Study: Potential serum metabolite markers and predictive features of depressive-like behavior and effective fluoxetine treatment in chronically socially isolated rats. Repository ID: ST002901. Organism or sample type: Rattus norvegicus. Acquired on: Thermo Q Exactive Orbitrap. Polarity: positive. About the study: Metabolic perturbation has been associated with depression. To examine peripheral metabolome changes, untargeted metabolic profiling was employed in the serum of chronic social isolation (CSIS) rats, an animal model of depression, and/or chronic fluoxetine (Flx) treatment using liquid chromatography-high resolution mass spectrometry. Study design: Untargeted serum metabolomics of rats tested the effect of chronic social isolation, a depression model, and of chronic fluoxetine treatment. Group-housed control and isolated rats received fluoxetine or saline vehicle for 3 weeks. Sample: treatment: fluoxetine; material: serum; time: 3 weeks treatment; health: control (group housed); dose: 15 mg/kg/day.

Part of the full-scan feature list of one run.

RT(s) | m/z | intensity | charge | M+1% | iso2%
400 | 162.0758 | 1.3e5 | - | - | -
400 | 236.0833 | 1.3e5 | - | - | -
400 | 312.2161 | 1.3e5 | - | - | -
400 | 126.0217 | 1.2e5 | - | - | -
400 | 88.1118 | 1.1e5 | - | - | -
400 | 321.1260 | 1.1e5 | - | - | -
400 | 139.9876 | 1.1e5 | - | - | -
400 | 117.0697 | 1.1e5 | - | - | -
400 | 83.0405 | 1.0e5 | - | - | -
400 | 144.0806 | 1.0e5 | - | - | -
400 | 103.0541 | 7.4e4 | - | - | -
400 | 92.1101 | 6.9e4 | - | - | -
400 | 69.0447 | 6.8e4 | - | - | -
400 | 122.0598 | 6.5e4 | - | - | -
400 | 215.9793 | 6.2e4 | - | - | -
400 | 241.0013 | 5.2e4 | - | - | -
400 | 137.9982 | 5.1e4 | - | - | -
400 | 174.9531 | 4.7e4 | - | - | -
400 | 238.0822 | 4.5e4 | - | - | -
400 | 232.1540 | 4.5e4 | - | - | -
400 | 170.0723 | 4.4e4 | - | - | -
400 | 371.3145 | 3.9e4 | - | - | -
400 | 186.9807 | 3.6e4 | - | - | -
400 | 60.0558 | 3.4e4 | - | - | -
400 | 542.1414 | 3.2e4 | - | - | -
400 | 112.0756 | 3.0e4 | - | - | -
404 | 218.1131 | 1.6e6 | - | - | -
404 | 184.0635 | 1.5e6 | 1 | 6 | 5
404 | 216.1591 | 1.3e6 | - | - | -
404 | 201.0867 | 1.2e6 | 1 | 10 | -
404 | 159.0762 | 8.0e5 | - | - | -
404 | 158.1173 | 5.2e5 | - | - | -
404 | 114.0549 | 1.1e5 | - | - | -
404 | 83.0392 | 7.3e4 | - | - | -
404 | 157.0970 | 6.1e4 | - | - | -
404 | 822.5960 | 3.9e4 | - | - | -
404 | 125.0707 | 3.5e4 | - | - | -
404 | 138.0547 | 3.4e4 | - | - | -
404 | 171.0762 | 3.2e4 | - | - | -
407 | 286.2005 | 3.4e5 | - | - | -
407 | 409.1784 | 1.9e5 | - | - | -
407 | 271.0918 | 1.9e5 | - | - | -
407 | 827.5890 | 9.2e4 | - | - | -
407 | 368.4241 | 8.4e4 | - | - | -
407 | 272.1849 | 7.3e4 | - | - | -
407 | 216.0685 | 4.0e4 | - | - | -
407 | 267.1334 | 3.8e4 | - | - | -
410 | 776.5569 | 6.9e5 | 1 | 49 | -
410 | 774.5413 | 4.0e5 | 1 | 54 | -
410 | 804.5885 | 4.0e5 | - | - | -
410 | 458.1772 | 3.2e5 | 1 | 47 | -
410 | 806.6042 | 2.9e5 | 1 | 41 | -
410 | 802.5718 | 6.6e4 | - | - | -
410 | 155.1177 | 4.8e4 | - | - | -
410 | 110.0600 | 3.7e4 | - | - | -
414 | 750.5415 | 1.6e6 | 1 | 47 | -
414 | 302.3047 | 1.3e6 | - | - | -
414 | 780.5882 | 8.5e5 | 1 | 44 | -
414 | 748.5260 | 7.9e5 | 1 | 51 | -
414 | 778.5714 | 5.3e5 | 1 | 40 | -
414 | 808.6186 | 1.8e5 | 1 | 53 | -
414 | 738.5408 | 1.2e5 | - | - | -
414 | 766.5720 | 7.4e4 | - | - | -
414 | 83.0755 | 5.0e4 | - | - | -
414 | 315.2272 | 4.5e4 | - | - | -
417 | 627.5335 | 1.4e6 | 1 | 44 | 11
417 | 533.3247 | 1.4e6 | 1 | 30 | -
417 | 724.5259 | 8.6e5 | 1 | 45 | 24
417 | 262.1279 | 5.2e5 | - | - | -
417 | 887.5620 | 4.9e5 | 1 | 58 | 16
417 | 286.1522 | 4.2e5 | - | - | -
417 | 160.0966 | 1.9e5 | - | - | -
417 | 83.0695 | 1.6e5 | - | - | -
417 | 289.1540 | 1.4e5 | - | - | -
417 | 792.5521 | 1.4e5 | 1 | 43 | -
417 | 234.1154 | 1.3e5 | - | - | -
417 | 244.1174 | 1.1e5 | - | - | -
417 | 216.1226 | 9.3e4 | - | - | -
417 | 790.5357 | 5.4e4 | - | - | -
417 | 369.3512 | 3.7e4 | - | - | -
417 | 824.6129 | 3.0e4 | - | - | -
420 | 766.5362 | 3.7e5 | 1 | 59 | -
420 | 298.1140 | 3.4e5 | - | - | -
420 | 274.2006 | 3.0e5 | - | - | -
420 | 764.5207 | 2.6e5 | 1 | 50 | -
420 | 351.0162 | 1.9e5 | - | - | -
420 | 890.5730 | 1.8e5 | 1 | 50 | -
420 | 430.9731 | 1.1e5 | - | - | -
420 | 461.1074 | 1.1e5 | - | - | -
420 | 754.5354 | 9.2e4 | - | - | -
420 | 794.5667 | 9.1e4 | 1 | 49 | -
420 | 613.5174 | 8.7e4 | - | - | -
420 | 132.5311 | 2.9e4 | - | - | -
424 | 876.5576 | 9.3e5 | 1 | 51 | -
424 | 740.5211 | 9.2e5 | 1 | 47 | -
424 | 742.5361 | 7.1e5 | 1 | 45 | -
424 | 599.5023 | 4.7e5 | 1 | 40 | -
424 | 754.5695 | 3.9e5 | 1 | 58 | 28
424 | 782.6021 | 3.3e5 | 1 | 40 | 18
424 | 859.5301 | 1.9e5 | 1 | 52 | -
424 | 728.5572 | 1.5e5 | 1 | 42 | -
424 | 242.0937 | 1.3e5 | - | - | -
424 | 702.5410 | 1.1e5 | - | - | -
424 | 810.6339 | 1.0e5 | - | - | -
424 | 873.5440 | 3.8e4 | - | - | -
427 | 301.1387 | 1.0e6 | - | - | -
427 | 444.3673 | 2.8e5 | - | - | -
427 | 796.5838 | 2.4e5 | 1 | 36 | -
427 | 730.5718 | 1.8e5 | - | - | -
427 | 601.5176 | 1.8e5 | 1 | 35 | -
427 | 248.1234 | 1.5e5 | - | - | -
427 | 442.3519 | 1.5e5 | - | - | -
427 | 758.6028 | 1.2e5 | 1 | 40 | -
427 | 231.0971 | 1.1e5 | - | - | -
427 | 414.3206 | 8.8e4 | - | - | -
427 | 756.5153 | 7.7e4 | - | - | -
427 | 784.5475 | 7.5e4 | - | - | -
427 | 738.5052 | 6.5e4 | - | - | -
427 | 782.5299 | 5.0e4 | - | - | -
431 | 192.1591 | 1.1e6 | 1 | 8 | -
431 | 852.5576 | 1.0e6 | 1 | 50 | 27
431 | 880.5886 | 8.2e5 | 1 | 47 | 20
431 | 110.0199 | 6.7e5 | - | - | -
431 | 275.1746 | 5.8e5 | - | - | -
431 | 885.5464 | 4.9e5 | 1 | 43 | -
431 | 575.5022 | 4.8e5 | 1 | 40 | 17
431 | 603.5336 | 4.8e5 | 1 | 47 | 10
431 | 294.1692 | 4.1e5 | - | - | -
431 | 134.0809 | 2.8e5 | - | - | -
431 | 835.5311 | 2.2e5 | 1 | 65 | -
431 | 274.1279 | 2.2e5 | - | - | -
431 | 416.3361 | 2.2e5 | - | - | -
431 | 857.5151 | 2.0e5 | 1 | 53 | -
431 | 625.5176 | 1.8e5 | 1 | 43 | -
431 | 258.1695 | 1.8e5 | - | - | -
431 | 863.5620 | 1.5e5 | 1 | 48 | -
431 | 292.1572 | 1.5e5 | - | - | -
431 | 226.0893 | 1.2e5 | - | - | -
431 | 83.0805 | 1.1e5 | - | - | -
431 | 861.5445 | 9.8e4 | 1 | 61 | -
431 | 866.5719 | 8.0e4 | - | - | -
431 | 330.2267 | 7.5e4 | - | - | -
431 | 597.4865 | 6.4e4 | - | - | -
431 | 160.0754 | 5.3e4 | - | - | -
434 | 84.0573 | 1.3e6 | - | - | -
434 | 772.5821 | 1.6e5 | - | - | -
434 | 87.0914 | 1.6e5 | - | - | -
434 | 198.1485 | 1.5e5 | - | - | -
434 | 168.1380 | 1.4e5 | - | - | -
434 | 85.0274 | 1.2e5 | - | - | -
434 | 110.5216 | 9.3e4 | - | - | -
434 | 130.0649 | 7.5e4 | - | - | -
434 | 760.6175 | 6.6e4 | - | - | -
434 | 237.1593 | 4.7e4 | - | - | -
434 | 134.0598 | 4.6e4 | - | - | -
434 | 338.3408 | 4.4e4 | - | - | -
437 | 84.0806 | 1.2e6 | - | - | -
437 | 267.1155 | 8.4e5 | 1 | 21 | -
437 | 340.1019 | 8.4e5 | 1 | 16 | -
437 | 266.1380 | 8.1e5 | - | - | -
437 | 202.1434 | 5.4e5 | - | - | -
437 | 318.1242 | 5.2e5 | - | - | -
437 | 212.0736 | 3.1e5 | - | - | -
437 | 154.0608 | 2.1e5 | - | - | -
437 | 294.0998 | 1.8e5 | - | - | -
437 | 192.0685 | 1.3e5 | - | - | -
437 | 109.5214 | 1.2e5 | - | - | -
437 | 152.0703 | 9.6e4 | - | - | -
437 | 164.0702 | 8.9e4 | - | - | -
437 | 833.5128 | 7.6e4 | - | - | -
437 | 276.0892 | 7.5e4 | - | - | -
437 | 178.1223 | 5.5e4 | - | - | -
437 | 238.1091 | 4.9e4 | - | - | -
437 | 214.1434 | 3.9e4 | - | - | -
437 | 87.0551 | 3.9e4 | - | - | -
437 | 82.0652 | 2.9e4 | - | - | -
440 | 267.1445 | 1.2e6 | - | - | -
440 | 280.1536 | 1.0e6 | - | - | -
440 | 99.0803 | 5.6e5 | - | - | -
440 | 218.0842 | 3.7e5 | - | - | -
440 | 356.1331 | 3.3e5 | - | - | -
440 | 260.1850 | 3.2e5 | - | - | -
440 | 328.2110 | 2.8e5 | - | - | -
440 | 366.3357 | 2.6e5 | 1 | 23 | -
440 | 261.1227 | 2.4e5 | - | - | -
440 | 170.0809 | 2.2e5 | - | - | -
440 | 128.1067 | 2.2e5 | - | - | -
440 | 83.0517 | 1.7e5 | - | - | -
440 | 172.1329 | 1.7e5 | - | - | -
440 | 152.0373 | 1.4e5 | - | - | -
440 | 883.5303 | 1.1e5 | 1 | 63 | -
440 | 343.3393 | 8.7e4 | - | - | -
440 | 771.5698 | 8.6e4 | - | - | -
440 | 124.0755 | 7.4e4 | - | - | -
440 | 356.3513 | 4.3e4 | - | - | -
440 | 82.0526 | 4.3e4 | - | - | -
444 | 166.0529 | 1.3e6 | - | - | -
444 | 224.0947 | 1.2e6 | - | - | -
444 | 364.1380 | 4.1e5 | - | - | -
444 | 186.1485 | 4.0e5 | - | - | -
444 | 88.0755 | 3.8e5 | - | - | -
444 | 174.1122 | 3.7e5 | - | - | -
444 | 83.0539 | 1.8e5 | - | - | -
444 | 360.2733 | 1.5e5 | - | - | -
444 | 206.0842 | 9.3e4 | - | - | -
444 | 202.0894 | 8.0e4 | - | - | -
444 | 213.9823 | 6.8e4 | - | - | -
444 | 138.0911 | 6.0e4 | - | - | -
444 | 371.3703 | 5.6e4 | - | - | -
444 | 171.1376 | 5.6e4 | - | - | -
444 | 135.0914 | 4.5e4 | - | - | -
444 | 172.9561 | 4.4e4 | - | - | -
444 | 139.0863 | 3.9e4 | - | - | -
444 | 177.0867 | 3.8e4 | - | - | -
444 | 402.3565 | 3.2e4 | - | - | -
447 | 118.1224 | 1.0e6 | 1 | 6 | -
447 | 316.2110 | 1.5e5 | - | - | -
447 | 83.0504 | 9.5e4 | - | - | -
447 | 152.0471 | 8.7e4 | - | - | -
447 | 126.0217 | 7.8e4 | - | - | -
447 | 254.1369 | 7.1e4 | - | - | -
447 | 83.0750 | 6.8e4 | - | - | -
447 | 147.9834 | 4.0e4 | - | - | -
450 | 84.0806 | 1.5e6 | - | - | -
450 | 102.0660 | 1.0e6 | - | - | -
450 | 110.0198 | 9.6e5 | - | - | -
450 | 335.0210 | 8.5e5 | 1 | 16 | -
450 | 414.9776 | 8.5e5 | 1 | 17 | -
450 | 812.5413 | 8.0e5 | 1 | 54 | 15
450 | 233.1515 | 6.9e5 | - | - | -
450 | 173.0806 | 4.8e5 | - | - | -
450 | 85.0282 | 3.6e5 | - | - | -
450 | 144.1017 | 3.4e5 | - | - | -
450 | 617.2322 | 3.1e5 | - | - | -
450 | 156.0652 | 2.9e5 | - | - | -
450 | 432.0043 | 2.2e5 | - | - | -
450 | 284.3304 | 1.6e5 | - | - | -
450 | 181.9879 | 1.6e5 | - | - | -
450 | 302.1952 | 1.5e5 | - | - | -
450 | 174.1486 | 1.3e5 | - | - | -
450 | 127.0863 | 9.2e4 | - | - | -
450 | 154.0860 | 8.3e4 | - | - | -
450 | 132.5310 | 6.5e4 | - | - | -
450 | 810.5241 | 6.4e4 | - | - | -
450 | 97.0758 | 5.3e4 | - | - | -
450 | 83.0460 | 5.2e4 | - | - | -
450 | 153.1019 | 5.1e4 | - | - | -
450 | 158.0962 | 4.9e4 | - | - | -
450 | 167.0448 | 3.8e4 | - | - | -
450 | 71.0127 | 3.7e4 | - | - | -
450 | 146.0809 | 3.4e4 | - | - | -
454 | 265.1540 | 1.1e6 | - | - | -
454 | 229.1179 | 8.9e5 | - | - | -
454 | 431.0962 | 8.6e5 | - | - | -
454 | 319.1644 | 7.4e5 | - | - | -
454 | 130.1588 | 4.9e5 | 1 | 10 | -
454 | 146.0598 | 3.4e5 | - | - | -
454 | 258.1341 | 2.7e5 | - | - | -
454 | 114.0912 | 2.6e5 | - | - | -
454 | 255.0646 | 2.6e5 | - | - | -
454 | 99.0915 | 2.4e5 | - | - | -
454 | 413.1405 | 2.2e5 | - | - | -
454 | 183.1125 | 2.1e5 | - | - | -
454 | 179.0617 | 1.8e5 | - | - | -
454 | 788.5414 | 1.6e5 | - | - | -
454 | 125.0707 | 1.5e5 | - | - | -
454 | 194.1171 | 1.5e5 | - | - | -
454 | 228.1953 | 1.2e5 | - | - | -
454 | 111.0200 | 1.0e5 | - | - | -
454 | 151.0962 | 1.0e5 | - | - | -
454 | 88.1118 | 9.1e4 | - | - | -
454 | 220.0996 | 8.7e4 | - | - | -
454 | 238.1113 | 7.3e4 | - | - | -
454 | 129.1020 | 7.1e4 | - | - | -
454 | 109.0758 | 5.3e4 | - | - | -
454 | 82.0416 | 5.0e4 | - | - | -
454 | 840.5699 | 4.8e4 | - | - | -
454 | 100.0789 | 4.6e4 | - | - | -
454 | 98.9840 | 4.4e4 | - | - | -
454 | 242.1023 | 4.2e4 | - | - | -
454 | 212.1488 | 4.2e4 | - | - | -
454 | 115.0752 | 4.1e4 | - | - | -
454 | 89.0708 | 3.9e4 | - | - | -
454 | 126.0181 | 2.8e4 | - | - | -
457 | 258.1079 | 1.7e6 | - | - | -
457 | 307.1201 | 4.8e5 | - | - | -
457 | 184.1330 | 2.2e5 | - | - | -
457 | 190.1433 | 1.4e5 | - | - | -
457 | 371.1439 | 1.2e5 | - | - | -
457 | 362.0837 | 3.9e4 | - | - | -
460 | 87.0996 | 1.5e6 | - | - | -
460 | 74.0963 | 1.1e6 | - | - | -
460 | 476.2759 | 4.8e5 | 1 | 29 | -
460 | 459.2495 | 4.2e5 | 1 | 28 | -
460 | 200.1277 | 4.1e5 | - | - | -
460 | 441.2389 | 1.4e5 | - | - | -
460 | 258.1694 | 1.1e5 | - | - | -
460 | 114.0548 | 8.6e4 | - | - | -
460 | 122.0267 | 7.9e4 | - | - | -
460 | 339.1364 | 7.9e4 | - | - | -
460 | 126.0660 | 7.1e4 | - | - | -
460 | 136.0755 | 5.3e4 | - | - | -
460 | 124.0866 | 5.0e4 | - | - | -
460 | 128.0816 | 4.2e4 | - | - | -
460 | 159.1237 | 3.8e4 | - | - | -
460 | 111.0915 | 3.5e4 | - | - | -
460 | 101.0725 | 3.3e4 | - | - | -
460 | 123.0803 | 3.0e4 | - | - | -
463 | 204.0863 | 1.4e6 | - | - | -
463 | 222.0967 | 9.3e5 | - | - | -
463 | 356.1330 | 7.9e5 | - | - | -
463 | 123.0550 | 7.1e5 | - | - | -
463 | 186.0757 | 6.8e5 | - | - | -
463 | 128.0704 | 6.3e5 | - | - | -
463 | 138.0547 | 5.2e5 | - | - | -
463 | 144.0653 | 4.3e5 | - | - | -
463 | 156.1017 | 3.8e5 | - | - | -
463 | 311.1593 | 3.8e5 | - | - | -
463 | 180.1015 | 2.4e5 | - | - | -
463 | 435.2496 | 2.3e5 | 1 | 19 | -
463 | 168.0652 | 2.2e5 | - | - | -
463 | 259.9298 | 2.1e5 | - | - | -
463 | 257.9315 | 2.0e5 | - | - | -
463 | 150.0547 | 1.6e5 | - | - | -
463 | 264.1258 | 1.6e5 | - | - | -
463 | 142.0860 | 1.5e5 | - | - | -
463 | 94.0650 | 1.3e5 | - | - | -
463 | 417.2390 | 1.1e5 | - | - | -
463 | 216.9052 | 9.8e4 | - | - | -
463 | 180.0652 | 8.3e4 | - | - | -
463 | 274.1640 | 5.7e4 | - | - | -
463 | 453.2794 | 5.0e4 | - | - | -
463 | 145.0493 | 4.9e4 | - | - | -
463 | 120.0653 | 3.6e4 | - | - | -
467 | 73.0759 | 4.1e5 | - | - | -
467 | 123.0852 | 2.8e5 | - | - | -
467 | 256.1172 | 2.4e5 | - | - | -
467 | 69.0447 | 1.6e5 | - | - | -
467 | 124.0392 | 1.3e5 | - | - | -
467 | 60.0558 | 8.0e4 | - | - | -
467 | 239.1481 | 4.9e4 | - | - | -
467 | 96.0441 | 4.4e4 | - | - | -
467 | 137.0707 | 2.8e4 | - | - | -
470 | 130.1224 | 1.1e6 | - | - | -
470 | 130.0860 | 6.1e5 | - | - | -
470 | 158.1172 | 4.4e5 | - | - | -
470 | 188.1277 | 4.4e5 | - | - | -
470 | 176.0737 | 3.2e5 | - | - | -
470 | 195.1224 | 2.0e5 | - | - | -
470 | 141.1132 | 1.9e5 | - | - | -
470 | 110.5216 | 1.1e5 | - | - | -
470 | 112.0755 | 6.7e4 | - | - | -
470 | 169.9769 | 5.7e4 | - | - | -
470 | 168.1227 | 5.1e4 | - | - | -
473 | 84.0572 | 1.5e6 | 1 | 5 | -
473 | 182.9848 | 1.4e6 | 1 | 7 | 11
473 | 138.9950 | 4.1e5 | - | - | -
473 | 263.0950 | 3.9e5 | - | - | -
473 | 154.9899 | 3.9e5 | - | - | -
473 | 102.1275 | 3.9e5 | - | - | -
473 | 101.0708 | 3.7e5 | - | - | -
473 | 361.2725 | 3.3e5 | - | - | -
473 | 371.3257 | 3.3e5 | - | - | -
473 | 218.1062 | 3.1e5 | - | - | -
473 | 143.1176 | 2.5e5 | - | - | -
473 | 180.0215 | 1.7e5 | - | - | -
473 | 310.1459 | 1.7e5 | - | - | -
473 | 196.0164 | 1.6e5 | - | - | -
473 | 390.3357 | 1.2e5 | - | - | -
473 | 368.3511 | 1.1e5 | - | - | -
473 | 256.2991 | 9.6e4 | - | - | -
473 | 141.9830 | 8.4e4 | - | - | -
473 | 137.9872 | 7.3e4 | - | - | -
473 | 106.0524 | 6.3e4 | - | - | -
477 | 526.2917 | 1.5e6 | - | - | -
477 | 144.1016 | 1.5e6 | - | - | -
477 | 159.0649 | 1.1e6 | - | - | -
477 | 159.1125 | 6.2e5 | - | - | -
477 | 528.3075 | 5.7e5 | - | - | -
477 | 337.2727 | 5.3e5 | - | - | -
477 | 530.3232 | 3.9e5 | - | - | -
477 | 126.0547 | 3.5e5 | - | - | -
477 | 100.1111 | 3.3e5 | - | - | -
477 | 219.1303 | 3.2e5 | - | - | -
477 | 83.0518 | 3.1e5 | - | - | -
477 | 197.0007 | 2.8e5 | - | - | -
477 | 566.4353 | 2.3e5 | - | - | -
477 | 83.0810 | 1.4e5 | - | - | -
477 | 89.5062 | 1.3e5 | - | - | -
477 | 566.4599 | 1.2e5 | - | - | -
477 | 162.1121 | 8.6e4 | - | - | -
477 | 125.1071 | 7.7e4 | - | - | -
477 | 75.0997 | 6.4e4 | - | - | -
477 | 137.9982 | 4.6e4 | - | - | -
480 | 343.2945 | 1.3e6 | 1 | 21 | -
480 | 102.0660 | 1.2e6 | - | - | -
480 | 341.3040 | 1.1e6 | 1 | 20 | -
480 | 638.3285 | 1.0e6 | - | - | -
480 | 313.2726 | 9.5e5 | - | - | -
480 | 603.2912 | 8.0e5 | - | - | -
